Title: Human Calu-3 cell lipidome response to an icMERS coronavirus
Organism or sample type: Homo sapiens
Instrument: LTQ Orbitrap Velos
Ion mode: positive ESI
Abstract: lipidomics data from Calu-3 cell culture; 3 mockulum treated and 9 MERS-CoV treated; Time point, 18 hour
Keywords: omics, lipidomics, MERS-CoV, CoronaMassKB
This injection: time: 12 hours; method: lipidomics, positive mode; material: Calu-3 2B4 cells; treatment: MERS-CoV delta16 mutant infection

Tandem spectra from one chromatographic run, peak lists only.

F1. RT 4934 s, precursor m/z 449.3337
99.107:141;141.142:186;142.048:203;179.051:74;290.161:253;291.185:246;309.240:75;361.205:66;365.201:61;367.199:117;375.261:65;387.322:60;389.134:383;390.103:107;391.152:363;405.160:105;431.371:999;432.346:178

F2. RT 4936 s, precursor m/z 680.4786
567.458:95;568.430:122;595.343:263;596.292:88;598.266:169;606.298:94;620.407:419;621.310:193;622.469:304;623.348:198;624.526:476;635.398:94;636.737:144;644.524:110;645.520:89;661.900:137;662.604:999;663.507:752

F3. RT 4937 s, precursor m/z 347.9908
209.100:163;219.260:129;263.257:476;266.132:130;288.173:999;289.163:315;290.123:324;302.282:120;304.207:289;305.212:314;306.250:229;311.306:139;312.221:191;313.166:186;329.344:461;330.372:890;331.213:567;345.152:128

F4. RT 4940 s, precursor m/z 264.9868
221.993:84;222.977:999;223.979:293;224.979:41;247.242:60;264.987:771

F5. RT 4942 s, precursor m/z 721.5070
184.036:286;465.336:99;537.562:85;636.478:198;637.336:209;639.115:137;661.520:443;662.288:171;663.317:265;664.636:103;675.742:107;677.666:79;685.304:114;686.396:112;698.837:78;702.671:269;703.636:999;704.634:373

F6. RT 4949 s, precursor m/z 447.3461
85.056:257;99.018:208;141.041:853;149.015:68;289.118:999;307.191:375;429.406:73;431.191:60

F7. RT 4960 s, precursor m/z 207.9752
85.091:190;95.974:132;97.102:151;123.128:387;125.014:442;139.123:126;147.918:129;151.086:136;162.117:306;164.022:652;165.087:296;166.120:910;167.030:425;172.075:183;179.131:415;180.035:351;190.168:712;191.201:999

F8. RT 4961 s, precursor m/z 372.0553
286.962:68;313.974:999;315.101:112;353.417:43;354.217:76;355.218:75;356.085:250

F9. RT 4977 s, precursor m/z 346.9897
149.100:75;151.171:75;161.096:73;186.890:119;189.042:73;207.248:122;217.256:68;259.073:103;261.937:189;265.047:225;285.255:67;287.041:500;289.059:335;301.332:167;305.084:135;311.236:192;329.249:999;330.276:139

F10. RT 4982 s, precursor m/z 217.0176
115.023:61;155.025:413;157.112:999;158.078:105;173.063:286;175.162:162;176.048:58;199.153:478

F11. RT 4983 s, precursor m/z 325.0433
223.979:68;224.979:333;266.006:396;266.990:999

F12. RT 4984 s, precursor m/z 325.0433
237.118:46;241.100:49;251.241:48;265.116:112;266.011:999;267.041:288;268.142:72;283.250:50;284.148:56;290.234:47;291.247:47;307.228:222;308.238:335;309.216:108

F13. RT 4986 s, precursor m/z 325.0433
137.075:59;181.058:57;193.022:45;237.133:57;243.072:89;251.051:61;265.000:999;265.962:302;267.015:250;279.208:55;283.117:74;289.199:122;306.300:204;307.201:751;308.123:85

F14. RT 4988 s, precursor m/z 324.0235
179.021:196;180.065:237;181.131:109;194.054:95;209.041:108;239.027:275;247.250:131;263.185:164;264.023:900;265.065:806;266.116:235;267.141:156;280.091:188;281.250:139;282.133:100;305.242:804;306.196:999;307.177:278

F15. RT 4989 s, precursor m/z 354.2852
102.993:999;175.043:475;266.919:157;294.078:56;336.302:145;337.225:308

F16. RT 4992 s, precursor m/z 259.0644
156.937:487;161.143:100;164.940:67;167.158:130;170.163:90;175.095:72;177.036:300;189.241:127;198.200:256;199.077:527;203.105:131;213.118:69;216.220:139;217.035:999;231.122:88;240.186:214;241.102:686;241.945:220

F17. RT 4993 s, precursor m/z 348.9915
92.063:204;104.992:649;105.871:217;109.101:214;113.946:189;121.101:302;184.986:999;242.798:198;246.138:169;288.983:517;303.997:207;331.182:229;341.128:248

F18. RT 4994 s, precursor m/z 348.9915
133.002:73;165.032:80;185.024:61;187.095:131;195.160:53;209.138:50;261.074:128;263.973:56;266.933:230;287.283:53;289.183:274;291.159:204;303.294:90;307.287:160;313.252:95;330.278:131;331.261:999;340.366:55

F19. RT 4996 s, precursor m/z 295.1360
123.065:112;139.169:57;177.216:53;179.000:112;181.110:47;193.120:42;207.173:69;221.198:70;233.126:51;235.143:261;237.105:290;239.250:52;253.232:82;259.188:55;267.292:55;277.173:999;278.104:145

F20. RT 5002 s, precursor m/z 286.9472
104.992:999;177.068:138

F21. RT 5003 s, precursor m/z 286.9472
104.920:999;139.086:47;177.137:146;191.004:45;205.069:135;213.112:130;219.232:45;226.177:89;227.103:183;228.178:52;228.985:233;241.198:67;243.182:71;245.146:93;259.261:58;268.276:135;269.198:580;270.212:77

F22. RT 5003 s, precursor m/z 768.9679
146.982:501;164.009:112;167.979:154;184.073:999;341.306:122;450.802:103;516.887:306;523.465:88;534.901:79;560.951:79;563.548:116;585.529:79;624.808:155;627.532:89;709.518:235;710.532:103;710.916:506;725.443:77

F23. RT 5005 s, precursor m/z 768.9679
184.036:59;495.513:96;509.480:68;523.563:151;551.540:60;585.640:76;627.627:500;628.609:169;684.117:89;686.637:68;708.671:71;709.532:999;710.770:972;711.506:85;725.588:104;733.536:64;750.657:125;751.630:219

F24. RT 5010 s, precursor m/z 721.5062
184.043:439;477.393:127;484.576:127;635.768:188;636.496:202;637.275:294;639.451:297;645.571:188;647.558:159;661.486:840;662.292:136;663.097:180;663.715:286;677.714:126;685.723:203;703.116:488;703.963:999;704.998:190

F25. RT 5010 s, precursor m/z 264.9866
221.993:87;222.977:999;223.979:287;224.979:40;247.242:61;264.987:761

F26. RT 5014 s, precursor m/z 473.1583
103.076:95;104.993:113;116.968:68;123.042:42;138.111:45;138.899:41;181.081:53;195.036:908;219.266:46;237.084:391;267.120:75;268.228:46;287.818:45;296.944:77;361.158:483;390.886:47;400.812:44;417.220:999

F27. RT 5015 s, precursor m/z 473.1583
195.056:72;237.012:999;385.321:48;388.121:52;389.122:51;391.142:82;413.156:198;415.163:105;417.230:704;427.454:41;455.470:235;456.294:96

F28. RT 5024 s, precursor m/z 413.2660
171.038:57;189.076:55;251.119:47;281.159:66;283.022:51;301.158:999;302.188:91;325.229:95;328.135:44;331.206:50;339.225:85;355.178:77;356.205:54;371.133:84;377.162:77;395.231:365;396.359:70

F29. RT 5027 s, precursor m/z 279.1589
101.886:207;123.116:275;139.902:187;149.024:999;182.789:172;191.104:240;197.093:197;240.288:225;251.149:155;261.220:392;262.227:261

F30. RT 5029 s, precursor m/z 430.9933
95.086:40;98.984:999;104.992:272;208.953:82;210.950:52;311.295:730;312.298:125;361.031:47

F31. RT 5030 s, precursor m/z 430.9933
104.930:180;209.012:124;236.986:237;311.296:999;312.255:215;318.911:479;320.930:869;321.935:90;342.154:124;343.055:332;346.141:99;349.076:384;370.252:94;371.202:404;372.350:125;373.209:216;413.352:859;414.354:95

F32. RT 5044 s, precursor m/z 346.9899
104.992:999;123.081:399;134.093:222;179.078:222;211.757:204;237.913:200;249.219:212;286.981:315;287.005:242

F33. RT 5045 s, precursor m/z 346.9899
174.097:75;186.999:185;203.180:90;219.168:76;231.123:82;259.162:112;264.949:178;287.104:271;289.149:184;290.235:85;301.282:84;303.244:94;305.197:185;315.007:124;319.270:96;328.263:97;329.235:999;330.176:207

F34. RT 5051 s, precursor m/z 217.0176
59.080:80;115.075:152;125.155:44;128.947:62;155.120:375;157.063:999;157.949:82;173.111:485;175.065:112;176.031:46;189.128:59;199.205:441

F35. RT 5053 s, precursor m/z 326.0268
122.974:43;132.942:67;137.008:50;197.089:102;245.074:90;250.971:276;253.143:71;266.304:96;266.973:999;269.129:51;283.160:42;285.196:70;308.224:60;309.281:240;310.264:44

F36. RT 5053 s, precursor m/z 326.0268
223.979:78;224.979:330;266.006:411;266.990:999

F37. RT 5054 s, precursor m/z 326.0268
181.023:42;193.090:45;236.971:80;238.158:54;244.033:62;251.260:50;265.074:119;265.964:999;266.965:310;268.150:90;284.083:51;289.259:60;307.292:202;308.297:350;309.164:151

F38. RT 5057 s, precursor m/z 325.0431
180.995:95;193.087:77;209.122:64;223.078:68;236.205:47;237.137:106;242.997:86;251.209:69;263.297:80;264.183:61;265.031:999;266.093:270;267.156:229;283.283:87;289.326:141;306.328:128;307.234:922;308.145:62

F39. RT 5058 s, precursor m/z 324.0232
123.103:84;179.081:124;179.971:150;209.027:87;235.194:90;239.051:226;249.274:98;263.287:230;264.086:828;265.041:570;266.099:166;277.200:89;280.163:127;282.091:139;288.186:96;305.223:703;306.278:999;307.125:234

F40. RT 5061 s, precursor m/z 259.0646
114.950:57;120.956:71;137.008:104;156.981:188;161.061:97;174.006:59;175.019:50;177.056:169;185.152:80;199.074:177;200.029:81;201.076:110;216.170:90;216.936:999;231.134:86;240.263:116;241.113:619;242.090:113

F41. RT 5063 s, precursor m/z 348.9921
135.096:109;195.186:99;199.248:75;205.168:100;235.194:72;262.205:68;264.058:88;267.054:357;288.963:650;291.067:207;303.295:117;304.158:84;307.220:126;313.265:138;321.203:87;330.320:120;331.287:999;332.219:144

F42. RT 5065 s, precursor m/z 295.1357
123.042:69;137.039:64;177.096:51;179.092:122;195.246:45;221.219:73;235.147:222;237.140:288;249.145:53;253.176:82;259.266:44;276.183:59;277.184:999;278.212:101

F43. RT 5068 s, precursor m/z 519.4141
305.263:85;417.433:80;431.340:80;433.469:79;434.189:180;435.139:116;437.170:108;445.395:223;459.408:474;460.343:109;461.365:374;463.436:79;475.408:113;477.501:114;483.585:88;501.455:999;502.364:348;510.405:177

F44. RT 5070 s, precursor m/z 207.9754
95.905:91;97.108:175;112.080:182;136.020:135;137.026:237;148.165:448;149.054:168;151.168:237;161.047:139;164.100:82;165.191:157;166.062:662;167.062:331;179.076:90;180.130:544;190.156:999;191.096:848;193.191:114

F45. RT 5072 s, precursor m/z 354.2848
102.990:999;175.047:486;267.024:79;269.012:62;294.181:63;295.100:52;296.210:61;336.217:215;337.216:318

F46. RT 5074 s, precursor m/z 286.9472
104.992:999;177.068:153;205.044:44

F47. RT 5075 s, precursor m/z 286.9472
104.955:999;168.115:48;177.072:64;202.089:44;203.150:62;205.029:156;225.181:74;226.164:64;227.145:196;228.129:94;228.964:191;241.290:57;243.209:88;244.078:82;245.136:114;269.246:350;270.236:219

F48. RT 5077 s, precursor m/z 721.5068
121.840:47;130.104:43;146.828:49;184.074:999;185.076:76;241.188:63;295.854:52;358.394:63;390.080:53;397.264:63;400.998:149;430.154:54;445.019:54;545.670:52;650.827:64;701.151:56;703.569:56

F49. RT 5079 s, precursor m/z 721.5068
184.056:456;485.555:188;577.594:170;633.473:193;635.704:224;636.501:194;637.263:234;639.365:258;640.184:147;660.907:292;661.660:634;662.772:201;663.541:440;679.478:169;685.575:148;702.737:447;703.699:999;704.648:299

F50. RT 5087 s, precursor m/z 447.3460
85.052:287;99.039:202;141.051:873;148.980:68;289.073:999;307.179:352;429.316:91;431.163:52

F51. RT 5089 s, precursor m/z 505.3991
335.393:69;360.292:53;417.345:119;423.132:260;424.176:56;429.310:78;431.464:101;443.446:89;445.365:373;446.214:60;447.295:115;459.266:87;460.319:66;463.419:101;469.333:99;487.371:999;488.310:201;496.763:241

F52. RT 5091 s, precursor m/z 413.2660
170.989:62;281.189:56;301.186:999;302.210:96;311.118:45;313.260:56;325.182:74;329.196:48;331.248:61;339.317:80;353.238:149;355.254:103;371.302:52;394.454:44;395.390:297;396.362:82

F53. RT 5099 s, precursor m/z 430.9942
104.982:231;208.934:135;210.996:113;237.026:248;269.060:92;318.878:510;320.987:999;343.108:300;345.268:88;346.167:115;348.995:456;370.262:97;371.138:350;373.106:388;387.224:122;412.375:254;413.347:736;414.303:232

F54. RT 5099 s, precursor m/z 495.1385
259.065:999;383.141:92;439.203:391

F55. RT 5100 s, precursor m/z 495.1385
259.013:999;383.294:45;413.261:51;435.343:94;437.296:49;439.225:830;476.456:70;477.416:184

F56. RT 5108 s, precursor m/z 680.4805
505.436:79;517.351:90;595.293:307;596.188:178;598.311:77;599.310:85;606.546:72;620.572:364;621.581:158;622.768:247;623.650:114;624.588:383;638.336:77;645.650:79;662.532:999;663.669:596;664.542:74;671.167:73

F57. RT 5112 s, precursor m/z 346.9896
104.992:999;106.857:223;123.081:337;161.019:227;171.034:260;184.986:271;235.894:218;253.800:205;259.167:342;286.981:449;320.180:209;332.032:205

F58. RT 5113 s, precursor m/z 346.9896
175.040:70;177.073:66;186.947:180;231.178:72;262.084:102;263.212:77;265.030:193;275.137:84;287.134:261;288.197:67;289.223:123;291.272:107;303.298:74;305.113:105;311.263:83;328.177:127;329.244:999;330.267:90

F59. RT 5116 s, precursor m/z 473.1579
103.075:77;104.992:84;116.968:182;123.042:63;123.119:59;135.922:50;195.036:999;209.082:58;217.017:60;227.042:54;237.083:238;296.944:174;305.095:148;325.164:59;361.157:675;373.370:50;376.974:50;417.220:714

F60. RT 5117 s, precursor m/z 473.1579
194.997:91;237.060:999;385.320:84;388.160:77;391.175:74;412.485:66;413.340:143;415.208:122;417.247:914;454.670:86;455.386:233;456.351:104

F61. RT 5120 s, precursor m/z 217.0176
59.075:82;111.031:43;115.054:86;129.098:46;155.036:268;157.004:999;158.001:92;159.080:44;171.204:61;173.048:656;175.070:124;198.143:60;199.121:601;200.049:89

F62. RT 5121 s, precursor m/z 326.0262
223.979:68;224.979:329;266.006:404;266.990:999

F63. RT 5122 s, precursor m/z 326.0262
190.124:44;263.223:49;265.147:96;266.038:999;267.001:287;268.238:69;290.347:55;307.291:265;308.274:364;309.322:85

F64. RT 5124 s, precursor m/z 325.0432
181.078:85;183.058:45;193.115:91;195.040:47;233.241:53;237.156:56;243.001:110;251.183:99;264.103:43;265.002:999;266.008:252;267.044:280;278.960:95;283.089:47;289.300:92;306.300:153;307.208:902;308.235:76

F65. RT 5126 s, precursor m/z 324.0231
164.059:49;179.053:49;180.004:155;181.032:47;219.184:46;235.209:65;236.117:68;239.058:157;250.229:73;264.102:616;265.001:604;266.144:170;282.187:99;288.300:65;296.237:124;305.275:416;306.229:999;307.240:369

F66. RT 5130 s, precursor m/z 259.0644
90.107:54;135.049:96;137.149:44;147.076:163;157.006:526;163.164:58;174.188:76;177.090:137;199.005:308;200.093:119;201.253:122;215.031:198;217.030:999;227.081:71;228.936:57;239.961:192;241.164:552;242.127:311

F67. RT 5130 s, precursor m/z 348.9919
104.992:646;109.101:366;172.821:220;184.986:999;208.266:203;253.800:238;267.098:327;270.293:236;275.275:271;288.983:563;291.159:259;305.024:248;331.220:323

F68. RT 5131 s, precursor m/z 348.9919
179.054:82;186.922:125;217.176:64;247.084:66;249.244:91;261.159:81;267.036:226;275.118:70;277.189:92;289.119:327;291.166:130;303.280:86;305.229:78;306.193:69;330.354:160;331.255:999;332.292:166;340.113:71

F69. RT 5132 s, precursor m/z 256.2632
126.093:53;137.100:72;156.097:69;168.127:47;172.168:83;180.062:46;194.014:57;195.154:58;196.107:228;197.084:165;198.100:94;210.192:62;213.148:84;214.156:281;220.230:140;229.188:57;238.213:999;239.152:633

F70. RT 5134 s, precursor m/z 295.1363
123.065:104;137.001:72;149.109:63;151.131:58;157.105:65;177.087:91;179.015:102;207.141:106;221.088:131;233.179:95;235.180:291;237.129:287;249.174:122;253.226:100;259.206:162;267.255:64;277.132:999;278.202:157

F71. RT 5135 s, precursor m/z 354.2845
102.982:999;175.042:617;266.981:80;268.949:42;294.160:59;295.075:72;296.152:43;336.224:250;337.239:380

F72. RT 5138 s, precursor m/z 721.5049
184.074:999;185.076:107;241.723:56;292.895:59;313.700:69;318.764:64;400.997:193;414.023:89;414.187:66;493.714:67;560.171:63;641.306:94

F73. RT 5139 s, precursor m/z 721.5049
184.066:319;580.752:166;597.526:188;633.346:239;636.382:220;637.323:242;639.316:212;640.204:165;647.547:248;661.022:433;661.895:677;662.712:192;663.601:391;675.571:169;685.569:294;702.699:296;703.771:999;704.587:424

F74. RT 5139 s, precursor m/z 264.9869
221.993:67;222.977:999;223.978:297;247.242:63;264.987:794
